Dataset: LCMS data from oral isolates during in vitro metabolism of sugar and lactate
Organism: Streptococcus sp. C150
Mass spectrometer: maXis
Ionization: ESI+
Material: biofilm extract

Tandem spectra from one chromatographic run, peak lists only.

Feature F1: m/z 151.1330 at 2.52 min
{135.104, 999}
{134.096, 341}
{151.131, 331}
{136.106, 297}
{132.003, 250}
{120.079, 137}
{106.069, 105}
{104.945, 102}
{104.046, 90}
{94.064, 88}
{117.069, 81}
{107.084, 80}
{128.020, 76}
{100.953, 56}
{137.105, 47}

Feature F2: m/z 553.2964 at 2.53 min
{553.290, 999}
{475.238, 482}
{157.095, 325}
{475.748, 259}
{101.072, 233}
{129.103, 225}
{551.251, 186}
{382.708, 178}
{383.210, 176}
{497.282, 165}
{505.198, 165}
{496.570, 163}
{366.086, 141}
{420.197, 137}
{439.218, 137}
{187.085, 135}
{379.151, 135}
{167.074, 133}
{467.732, 131}
{457.744, 129}
{507.217, 129}
{141.065, 127}
{169.094, 127}
{227.141, 127}
{414.274, 127}
{140.080, 121}
{312.124, 121}
{342.171, 121}
{383.712, 121}
{466.240, 121}
{492.035, 118}
{551.176, 118}
{171.075, 116}
{384.072, 116}
{544.780, 116}
{186.088, 114}

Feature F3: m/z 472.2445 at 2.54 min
{302.135, 999}
{303.138, 209}
{189.090, 124}
{143.117, 96}
{155.078, 93}
{379.217, 64}
{205.083, 63}
{431.478, 63}
{376.775, 62}
{428.457, 61}
{456.133, 61}
{322.039, 58}
{386.142, 57}
{413.157, 56}
{420.213, 56}
{170.038, 54}
{419.854, 54}
{327.044, 53}
{448.033, 52}
{390.126, 51}
{300.719, 50}
{438.205, 50}
{288.149, 49}
{325.204, 49}
{388.277, 49}
{169.011, 48}
{314.177, 48}
{355.036, 48}
{164.941, 47}
{215.059, 47}
{351.110, 47}
{174.094, 46}
{141.070, 46}
{387.904, 46}
{284.113, 45}
{425.164, 45}

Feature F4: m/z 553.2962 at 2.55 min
{553.289, 999}
{475.245, 202}
{129.101, 196}
{157.099, 184}
{382.705, 175}
{342.175, 132}
{186.086, 120}
{140.085, 113}
{285.155, 112}
{255.145, 101}
{101.072, 99}
{343.179, 98}
{267.140, 94}
{475.746, 93}
{333.151, 91}
{226.119, 88}
{168.075, 87}
{537.292, 82}
{211.122, 77}
{371.156, 77}
{379.151, 77}
{158.094, 77}
{212.104, 74}
{165.103, 70}
{400.250, 70}
{480.249, 70}
{490.513, 69}
{297.147, 64}
{406.666, 64}
{312.169, 63}
{497.283, 63}
{440.233, 61}
{411.213, 60}
{352.685, 59}
{450.116, 59}
{383.718, 58}

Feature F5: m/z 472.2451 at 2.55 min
{302.135, 999}
{303.137, 194}
{155.081, 150}
{189.088, 147}
{304.136, 109}
{143.116, 74}
{284.123, 61}
{361.152, 60}
{272.057, 50}
{268.171, 47}
{381.849, 47}
{170.048, 46}
{269.172, 46}
{382.175, 44}
{419.516, 42}

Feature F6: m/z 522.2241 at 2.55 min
{318.129, 999}
{205.086, 150}
{319.134, 145}
{143.083, 129}
{171.074, 112}
{120.081, 84}
{187.070, 66}
{426.075, 63}
{520.652, 59}
{244.161, 58}
{471.856, 57}
{446.467, 57}
{332.141, 55}
{467.237, 55}
{505.180, 54}
{197.975, 52}
{287.089, 52}
{468.050, 52}
{225.088, 51}
{222.100, 49}
{496.725, 48}
{185.097, 47}
{426.158, 47}
{169.136, 46}
{172.081, 45}
{379.996, 45}
{157.097, 44}
{148.055, 44}
{429.133, 44}
{130.047, 43}
{329.092, 43}
{363.679, 43}
{471.687, 43}
{266.118, 42}
{254.032, 41}
{272.126, 41}

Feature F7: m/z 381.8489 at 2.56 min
{381.844, 999}
{331.212, 277}
{295.195, 275}
{313.202, 227}
{363.177, 222}
{181.104, 193}
{286.171, 185}
{377.180, 170}
{342.120, 166}
{301.112, 164}
{280.059, 162}
{110.077, 160}
{326.368, 160}
{287.116, 155}
{352.678, 155}
{314.213, 153}
{254.105, 151}
{237.122, 149}
{324.125, 149}
{357.997, 147}
{292.122, 145}
{229.153, 141}
{347.064, 141}
{217.116, 139}
{270.231, 139}
{183.146, 136}
{362.978, 136}
{378.872, 136}

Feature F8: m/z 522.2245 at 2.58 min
{318.127, 999}
{522.221, 278}
{143.081, 243}
{319.128, 214}
{320.136, 193}
{381.849, 158}
{141.065, 156}
{497.138, 150}
{362.712, 146}
{131.119, 142}
{185.095, 134}
{322.111, 134}
{434.032, 132}
{465.123, 132}
{145.062, 127}
{205.095, 127}
{459.978, 127}
{132.064, 123}
{206.076, 123}
{300.122, 123}
{499.986, 123}
{231.111, 119}
{148.062, 117}
{171.078, 117}
{426.708, 117}
{144.081, 113}
{242.153, 113}
{462.988, 111}
{135.017, 109}
{460.751, 109}
{220.862, 103}
{299.082, 103}
{205.079, 101}
{341.062, 99}
{346.675, 99}
{385.349, 99}

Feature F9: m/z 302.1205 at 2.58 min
{130.065, 999}
{284.104, 273}
{211.080, 224}
{144.068, 159}
{170.105, 141}
{265.171, 130}
{256.089, 127}
{103.054, 125}
{156.925, 125}
{186.128, 121}
{258.134, 119}
{268.774, 116}
{284.986, 116}
{298.965, 116}
{158.102, 109}
{213.059, 107}
{239.112, 103}
{259.088, 103}
{210.944, 101}
{262.875, 101}
{239.081, 100}
{247.935, 98}
{264.145, 98}
{128.052, 94}
{195.095, 94}
{170.058, 92}
{178.069, 90}
{209.032, 89}
{182.077, 87}
{185.127, 87}
{233.994, 87}
{129.098, 85}
{185.068, 85}
{212.922, 85}
{156.062, 83}
{190.063, 83}

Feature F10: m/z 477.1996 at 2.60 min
{477.193, 999}
{235.067, 247}
{475.215, 228}
{281.073, 205}
{237.122, 167}
{251.010, 148}
{250.181, 135}
{251.080, 127}
{378.122, 120}
{215.144, 110}
{442.507, 110}
{372.177, 108}
{140.071, 107}
{379.134, 107}
{415.200, 107}
{311.084, 104}
{474.687, 99}
{134.059, 95}
{249.080, 95}
{282.121, 95}
{201.092, 92}
{293.011, 92}
{355.040, 92}
{145.084, 91}
{366.105, 91}
{167.120, 88}
{189.143, 88}
{322.161, 88}
{138.050, 86}
{299.123, 86}
{377.111, 85}
{279.153, 83}
{307.022, 83}
{414.206, 83}
{380.125, 82}
{157.082, 80}

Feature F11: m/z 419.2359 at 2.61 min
{334.180, 999}
{334.680, 516}
{143.119, 250}
{171.078, 218}
{335.682, 209}
{155.080, 185}
{127.084, 175}
{181.093, 162}
{346.927, 162}
{303.067, 139}
{335.184, 139}
{348.050, 137}
{129.101, 134}
{244.092, 127}
{408.651, 125}
{233.018, 123}
{327.941, 123}
{213.024, 120}
{234.951, 120}
{336.169, 120}
{172.078, 118}
{338.784, 118}
{339.161, 118}
{370.198, 118}
{250.940, 114}
{304.135, 114}
{186.968, 111}
{212.950, 111}
{389.116, 111}
{303.143, 109}
{397.047, 109}
{405.715, 109}
{237.058, 107}
{235.110, 105}
{286.065, 103}
{402.135, 103}

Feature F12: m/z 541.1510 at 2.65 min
{495.139, 999}
{303.067, 714}
{331.065, 675}
{285.056, 610}
{267.049, 450}
{313.051, 306}
{496.141, 231}
{255.065, 217}
{304.074, 215}
{237.053, 189}
{273.077, 188}
{321.080, 158}
{332.071, 122}
{269.040, 117}
{286.060, 109}
{219.051, 102}
{497.146, 98}
{314.055, 95}
{305.060, 93}
{333.059, 91}
{251.084, 82}
{315.055, 80}
{152.008, 69}
{334.176, 69}
{219.097, 67}
{536.170, 65}
{514.151, 64}
{400.126, 62}
{239.057, 61}
{266.063, 60}
{235.058, 59}
{274.079, 58}
{419.230, 58}
{503.240, 57}
{278.034, 56}
{311.117, 56}

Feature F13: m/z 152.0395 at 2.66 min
{150.127, 999}
{135.104, 758}
{136.106, 303}
{134.097, 197}
{128.036, 180}
{120.083, 147}
{115.055, 85}
{137.043, 81}
{117.936, 70}
{132.001, 64}
{134.130, 64}
{95.975, 54}

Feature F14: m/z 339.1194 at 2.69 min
{339.116, 999}
{337.105, 282}
{337.228, 226}
{209.066, 150}
{292.194, 150}
{181.097, 148}
{317.215, 148}
{186.927, 130}
{277.162, 130}
{275.032, 125}
{268.275, 123}
{173.032, 121}
{263.234, 121}
{322.207, 121}
{106.016, 117}
{227.078, 117}
{315.084, 115}
{91.052, 113}
{112.990, 113}
{323.222, 113}
{153.102, 111}
{255.045, 109}
{337.152, 107}
{121.084, 105}
{182.077, 105}
{296.972, 105}
{299.188, 105}
{302.997, 105}
{317.307, 105}
{334.085, 105}
{253.091, 103}
{254.156, 101}
{220.041, 99}
{214.051, 97}
{218.976, 97}
{331.095, 97}

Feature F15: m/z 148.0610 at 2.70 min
{135.104, 999}
{134.095, 280}
{132.001, 253}
{120.046, 99}
{134.938, 82}
{120.081, 80}
{142.024, 76}
{118.969, 75}
{128.985, 69}
{104.007, 65}
{124.014, 65}
{136.059, 58}
{121.091, 57}
{136.106, 57}
{131.043, 46}

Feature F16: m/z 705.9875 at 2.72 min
{644.009, 999}
{602.019, 210}
{406.983, 158}
{400.206, 147}
{342.066, 137}
{594.693, 135}
{500.948, 131}
{635.251, 131}
{393.683, 129}
{302.170, 127}
{581.998, 125}
{420.797, 123}
{646.008, 123}
{553.215, 120}
{645.014, 120}
{235.989, 118}
{403.173, 118}
{365.998, 116}
{515.163, 116}
{191.121, 114}
{455.962, 114}
{171.069, 110}
{558.720, 110}
{567.722, 110}
{401.186, 108}
{502.223, 108}
{394.146, 104}
{515.213, 104}
{682.403, 104}
{704.227, 104}
{344.012, 102}
{370.064, 102}
{704.338, 102}
{662.083, 100}
{127.085, 98}
{622.005, 98}

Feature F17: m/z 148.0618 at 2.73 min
{135.104, 999}
{134.097, 199}
{120.085, 187}
{132.002, 163}
{107.072, 71}
{109.050, 64}
{119.069, 64}
{106.065, 61}
{146.068, 59}
{105.074, 55}
{117.069, 55}
{136.106, 51}
{124.014, 50}
{104.048, 46}

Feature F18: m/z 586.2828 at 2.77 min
{558.017, 999}
{339.163, 807}
{175.121, 661}
{285.151, 661}
{578.269, 661}
{444.007, 622}
{502.254, 614}
{312.175, 607}
{466.197, 607}
{340.199, 576}
{377.746, 576}
{515.213, 576}
{455.011, 530}
{157.110, 522}
{334.184, 522}
{499.235, 522}
{213.124, 507}
{140.079, 492}
{449.775, 492}
{342.182, 476}
{566.082, 469}
{571.784, 469}
{171.079, 461}
{429.327, 461}
{576.270, 461}
{187.085, 446}
{396.837, 446}
{436.179, 446}
{555.774, 446}
{272.170, 438}
{369.204, 438}
{494.984, 438}
{514.112, 438}
{112.095, 430}
{132.064, 430}
{507.276, 430}

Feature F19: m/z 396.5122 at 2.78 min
{382.174, 999}
{303.115, 941}
{333.164, 917}
{137.071, 893}
{363.346, 881}
{273.780, 847}
{362.724, 847}
{256.089, 835}
{386.143, 823}
{380.151, 811}
{374.176, 799}
{229.927, 787}
{262.924, 787}
{376.999, 787}
{110.071, 776}
{237.058, 776}
{390.138, 776}
{186.981, 764}
{252.035, 764}
{257.087, 764}
{304.114, 764}
{393.167, 764}
{157.043, 753}
{318.109, 753}
{389.164, 753}
{115.960, 741}
{180.112, 741}
{293.106, 741}
{273.115, 729}
{314.184, 729}

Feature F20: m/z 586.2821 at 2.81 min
{586.273, 999}
{285.157, 518}
{558.029, 309}
{329.179, 272}
{475.985, 241}
{528.186, 201}
{393.972, 196}
{496.810, 194}
{584.733, 183}
{538.754, 178}
{566.613, 173}
{254.153, 170}
{567.262, 170}
{571.760, 170}
{360.215, 167}
{110.073, 165}
{212.145, 165}
{296.064, 165}
{324.932, 165}
{419.235, 165}
{449.197, 165}
{542.168, 165}
{244.120, 162}
{584.263, 162}
{575.778, 160}
{568.755, 157}
{434.663, 154}
{453.170, 154}
{171.075, 152}
{379.674, 152}
{466.747, 152}
{525.409, 152}
{286.175, 149}
{336.651, 149}
{373.133, 149}
{532.733, 149}

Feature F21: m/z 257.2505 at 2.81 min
{130.064, 999}
{144.102, 727}
{257.248, 270}
{131.067, 250}
{255.125, 149}
{192.011, 142}
{98.112, 131}
{219.088, 125}
{163.141, 121}
{169.089, 121}
{253.028, 121}
{103.088, 120}
{239.041, 118}
{146.058, 116}
{197.124, 112}
{173.046, 110}
{231.105, 109}
{142.075, 107}
{124.893, 105}
{196.954, 103}
{229.227, 101}
{123.078, 99}
{153.129, 97}
{181.079, 97}
{102.050, 96}
{172.975, 94}
{213.101, 94}
{128.051, 92}
{126.100, 90}
{178.973, 90}
{127.887, 88}
{154.044, 86}
{167.965, 86}
{173.968, 86}
{209.086, 86}
{140.914, 85}

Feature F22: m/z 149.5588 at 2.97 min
{135.103, 999}
{134.097, 277}
{120.083, 116}
{136.107, 98}
{130.029, 61}
{130.063, 61}
{132.004, 60}
{133.086, 60}
{147.054, 56}
{118.061, 55}
{148.020, 55}
{108.079, 52}
{132.946, 50}
{124.050, 49}
{105.055, 48}
{121.082, 45}
{133.969, 45}
{90.975, 43}
{107.072, 41}

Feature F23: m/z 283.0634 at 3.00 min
{150.052, 999}
{124.007, 211}
{225.145, 190}
{159.034, 188}
{281.119, 185}
{94.074, 180}
{237.208, 177}
{106.061, 174}
{256.959, 174}
{237.229, 172}
{223.083, 166}
{122.059, 159}
{159.147, 159}
{169.081, 156}
{208.945, 153}
{104.060, 151}
{160.047, 151}
{238.180, 151}
{267.077, 148}
{157.096, 140}
{212.122, 137}
{98.985, 132}
{177.095, 132}
{215.196, 130}
{152.074, 127}
{153.068, 127}
{281.098, 127}
{151.063, 124}
{192.939, 124}
{267.272, 122}
{281.185, 122}
{103.076, 119}
{218.072, 119}
{273.042, 119}
{139.115, 114}
{167.069, 111}

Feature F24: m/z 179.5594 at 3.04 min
{168.048, 999}
{177.055, 632}
{137.049, 425}
{150.038, 246}
{159.047, 217}
{128.044, 205}
{176.990, 140}
{159.011, 123}
{153.060, 120}
{94.041, 115}
{154.054, 115}
{91.054, 111}
{125.020, 108}
{170.092, 106}
{119.043, 101}
{145.048, 99}
{162.971, 99}
{150.994, 98}
{158.092, 93}
{169.054, 93}
{105.067, 91}
{160.012, 91}
{130.066, 88}
{135.040, 88}
{136.078, 88}
{153.031, 88}
{162.098, 88}
{177.022, 84}
{86.064, 83}
{140.950, 83}
{168.996, 83}
{122.984, 81}
{140.983, 81}
{146.988, 81}
{173.001, 81}

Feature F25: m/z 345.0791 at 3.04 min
{299.065, 999}
{335.091, 887}
{345.074, 825}
{317.080, 809}
{318.080, 331}
{283.101, 231}
{233.085, 224}
{319.091, 213}
{325.091, 213}
{337.102, 190}
{343.107, 183}
{169.063, 167}
{300.072, 167}
{174.026, 160}
{231.050, 155}
{280.099, 155}
{295.099, 155}
{261.120, 151}
{163.070, 146}
{298.085, 146}
{215.045, 142}
{284.116, 142}
{296.989, 142}
{185.008, 137}
{185.997, 135}
{214.112, 133}
{273.144, 133}
{173.127, 130}
{273.085, 130}
{295.198, 130}
{152.002, 128}
{164.086, 128}
{167.988, 128}
{236.118, 128}
{279.037, 126}
{156.034, 123}

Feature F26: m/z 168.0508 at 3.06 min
{168.053, 999}
{143.999, 644}
{150.038, 519}
{149.068, 460}
{143.070, 421}
{125.986, 414}
{138.051, 408}
{152.060, 394}
{147.975, 368}
{158.024, 361}
{154.908, 348}
{109.073, 342}
{151.050, 335}
{102.961, 329}
{131.000, 329}
{147.042, 283}
{108.906, 276}
{107.047, 270}
{153.028, 158}

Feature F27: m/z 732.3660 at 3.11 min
{348.107, 999}
{540.230, 645}
{330.097, 637}
{522.220, 459}
{312.084, 383}
{521.208, 361}
{329.077, 295}
{311.067, 213}
{493.210, 181}
{523.207, 176}
{267.063, 149}
{349.108, 134}
{285.076, 129}
{541.232, 109}
{331.099, 105}
{313.092, 103}
{249.091, 88}
{211.139, 88}
{542.242, 85}
{477.200, 85}
{494.215, 80}
{732.358, 70}
{269.062, 66}
{495.207, 66}
{524.207, 66}
{475.201, 62}
{233.120, 60}
{519.200, 59}
{520.214, 57}
{301.091, 54}
{496.078, 52}
{314.087, 50}
{316.099, 49}
{482.179, 49}
{525.200, 48}
{310.076, 47}

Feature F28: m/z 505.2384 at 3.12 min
{313.107, 999}
{331.117, 577}
{267.104, 305}
{285.114, 300}
{303.121, 284}
{295.097, 257}
{177.021, 205}
{296.103, 176}
{505.231, 173}
{223.028, 136}
{332.120, 132}
{249.089, 132}
{415.148, 129}
{314.105, 125}
{211.146, 104}
{433.164, 91}
{331.214, 86}
{315.108, 85}
{305.121, 81}
{205.014, 80}
{312.089, 76}
{297.120, 76}
{443.541, 72}
{441.456, 70}
{297.068, 68}
{423.152, 65}
{461.250, 62}
{269.099, 62}
{211.043, 61}
{295.043, 60}
{402.215, 59}
{304.784, 58}
{206.098, 57}
{489.267, 57}
{212.142, 56}
{180.037, 55}

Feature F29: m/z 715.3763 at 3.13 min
{313.105, 999}
{505.233, 684}
{523.241, 523}
{331.118, 464}
{295.095, 391}
{506.231, 338}
{524.248, 170}
{332.123, 161}
{314.108, 143}
{303.120, 75}
{285.109, 70}
{503.222, 67}
{279.052, 64}
{267.099, 59}
{211.030, 49}
{331.220, 46}
{313.197, 42}
{507.233, 42}
{415.151, 41}

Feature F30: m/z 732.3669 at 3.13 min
{540.232, 999}
{330.097, 765}
{348.106, 754}
{541.226, 599}
{312.086, 488}
{522.225, 416}
{523.231, 369}
{331.099, 324}
{329.076, 277}
{521.203, 238}
{493.207, 196}
{524.260, 191}
{520.214, 184}
{211.139, 171}
{493.153, 162}
{267.095, 153}
{313.074, 140}
{538.375, 140}
{285.109, 139}
{311.061, 137}
{525.204, 137}
{249.097, 135}
{525.254, 135}
{316.032, 130}
{481.104, 130}
{552.949, 128}
{686.208, 126}
{526.171, 121}
{730.378, 121}
{569.620, 119}
{729.279, 119}
{471.246, 117}
{730.287, 117}
{499.586, 115}
{505.055, 113}
{523.316, 113}

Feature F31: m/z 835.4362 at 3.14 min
{433.161, 999}
{387.158, 722}
{415.153, 578}
{369.139, 468}
{625.290, 424}
{397.135, 356}
{416.156, 314}
{434.173, 298}
{626.295, 296}
{211.029, 254}
{388.164, 251}
{502.522, 235}
{223.021, 222}
{370.150, 199}
{559.058, 196}
{157.015, 194}
{398.142, 194}
{159.009, 186}
{560.137, 186}
{355.036, 170}
{177.027, 165}
{249.096, 165}
{513.895, 165}
{679.271, 165}
{158.112, 162}
{612.510, 162}
{641.249, 162}
{179.039, 160}
{186.090, 160}
{598.135, 160}
{187.005, 157}
{416.074, 157}
{497.564, 157}
{817.281, 157}
{160.072, 154}
{278.077, 154}

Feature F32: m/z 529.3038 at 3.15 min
{359.193, 999}
{171.074, 402}
{529.299, 367}
{270.144, 321}
{129.100, 215}
{495.264, 199}
{143.077, 175}
{441.246, 168}
{454.734, 166}
{188.107, 154}
{360.185, 150}
{339.162, 135}
{340.173, 133}
{242.117, 131}
{498.510, 131}
{172.078, 127}
{445.729, 127}
{510.245, 127}
{295.021, 126}
{325.150, 126}
{382.181, 120}
{233.845, 117}
{376.057, 115}
{481.259, 115}
{300.070, 110}
{407.163, 110}
{420.719, 110}
{317.119, 108}
{442.293, 108}
{526.698, 108}
{155.081, 107}
{171.108, 107}
{157.100, 105}
{226.128, 105}
{447.081, 105}
{452.700, 105}

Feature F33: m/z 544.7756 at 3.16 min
{442.725, 999}
{443.228, 558}
{544.771, 402}
{465.717, 287}
{466.218, 242}
{301.184, 210}
{485.229, 180}
{171.075, 164}
{466.724, 149}
{443.729, 142}
{244.165, 136}
{155.083, 133}
{177.102, 117}
{226.158, 114}
{372.223, 114}
{422.194, 102}
{120.081, 86}
{127.087, 84}
{537.269, 84}
{458.511, 82}
{420.671, 79}
{410.169, 78}
{489.482, 74}
{287.984, 72}
{103.051, 71}
{368.141, 71}
{229.140, 70}
{333.660, 70}
{400.150, 70}
{441.673, 70}
{471.212, 70}
{503.187, 70}
{391.204, 69}
{99.064, 68}
{260.085, 68}
{393.225, 68}

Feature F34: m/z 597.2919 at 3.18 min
{229.156, 999}
{169.135, 604}
{101.071, 553}
{597.293, 548}
{213.085, 471}
{155.082, 436}
{215.139, 415}
{437.206, 405}
{298.084, 400}
{513.746, 379}
{254.150, 364}
{589.275, 364}
{419.687, 359}
{579.271, 354}
{576.901, 348}
{330.143, 343}
{396.211, 343}
{511.263, 343}
{198.131, 328}
{560.066, 328}
{159.074, 323}
{223.069, 323}
{175.120, 318}
{416.066, 318}
{113.074, 313}
{293.133, 313}
{450.209, 313}
{419.173, 307}
{230.154, 302}
{576.280, 302}
{576.748, 302}
{286.146, 292}
{572.716, 292}
{418.652, 287}
{558.007, 287}
{189.085, 282}

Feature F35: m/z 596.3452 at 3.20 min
{226.117, 999}
{155.082, 459}
{127.086, 388}
{169.132, 266}
{382.202, 258}
{309.167, 231}
{215.141, 228}
{440.190, 220}
{229.154, 204}
{416.692, 204}
{586.708, 204}
{212.096, 187}
{537.184, 187}
{230.172, 182}
{248.928, 182}
{505.887, 182}
{128.072, 179}
{387.211, 179}
{413.703, 176}
{355.078, 174}
{365.184, 174}
{337.185, 171}
{491.236, 168}
{503.147, 168}
{563.221, 166}
{157.087, 163}
{187.074, 157}
{240.132, 155}
{594.111, 155}
{216.144, 152}
{307.190, 152}
{341.187, 152}
{141.061, 149}
{290.058, 149}
{521.911, 149}
{280.098, 147}

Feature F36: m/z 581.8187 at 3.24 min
{581.811, 999}
{496.762, 547}
{497.261, 385}
{183.148, 265}
{578.277, 256}
{411.726, 236}
{373.119, 221}
{143.083, 210}
{555.281, 206}
{158.963, 201}
{211.144, 190}
{171.073, 175}
{341.239, 175}
{578.781, 175}
{412.243, 168}
{551.315, 155}
{315.134, 151}
{369.096, 147}
{278.154, 138}
{568.229, 127}
{339.099, 123}
{143.122, 122}
{497.759, 122}
{534.733, 122}
{579.324, 122}
{255.139, 120}
{331.106, 120}
{506.187, 120}
{506.227, 120}
{537.272, 120}
{194.104, 118}
{265.084, 118}
{320.071, 118}
{368.680, 118}
{373.222, 118}
{155.083, 116}

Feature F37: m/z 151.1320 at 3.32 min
{135.103, 999}
{134.095, 442}
{136.107, 307}
{151.131, 193}
{119.078, 83}
{121.086, 80}
{148.110, 79}
{120.081, 73}
{132.007, 63}
{105.070, 60}
{149.120, 60}
{108.075, 59}
{134.165, 54}
{106.065, 51}
{109.100, 49}
{149.025, 43}

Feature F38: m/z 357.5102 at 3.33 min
{344.190, 999}
{344.691, 508}
{211.144, 157}
{345.191, 134}
{285.113, 125}
{335.183, 125}
{249.093, 113}
{335.685, 106}
{303.122, 94}
{267.101, 83}
{353.193, 71}
{137.043, 66}
{192.088, 64}
{248.126, 64}
{257.136, 62}
{165.138, 59}
{255.106, 51}
{251.085, 45}
{336.192, 44}
{268.102, 44}
{333.068, 42}
{296.100, 41}
{123.090, 40}

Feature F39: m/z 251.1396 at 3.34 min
{211.144, 999}
{136.073, 841}
{233.125, 608}
{182.081, 328}
{248.124, 256}
{212.148, 205}
{165.053, 171}
{215.112, 161}
{178.997, 140}
{148.098, 127}
{248.728, 123}
{138.128, 120}
{119.049, 115}
{124.002, 113}
{239.125, 113}
{207.123, 112}
{95.047, 107}
{91.049, 105}
{150.081, 105}
{110.058, 103}
{149.068, 103}
{236.042, 103}
{183.081, 102}
{121.045, 100}
{142.016, 98}
{183.152, 98}
{154.020, 97}
{168.053, 95}
{168.102, 95}
{170.056, 93}
{165.145, 92}
{231.117, 90}
{165.022, 88}
{195.004, 88}
{235.058, 88}
{126.088, 87}

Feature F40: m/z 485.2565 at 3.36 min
{483.253, 999}
{211.141, 569}
{293.120, 454}
{273.124, 312}
{162.029, 292}
{466.240, 243}
{274.107, 221}
{180.037, 217}
{212.149, 217}
{352.162, 209}
{255.108, 205}
{372.167, 182}
{463.245, 180}
{247.121, 174}
{436.258, 168}
{192.033, 164}
{265.126, 160}
{218.114, 154}
{437.751, 152}
{472.163, 152}
{269.107, 150}
{291.123, 150}
{300.091, 144}
{166.036, 140}
{170.055, 138}
{273.194, 138}
{116.067, 136}
{127.087, 136}
{277.182, 136}
{245.122, 134}
{371.168, 132}
{482.717, 132}
{165.045, 130}
{151.068, 128}
{282.024, 128}
{310.106, 126}
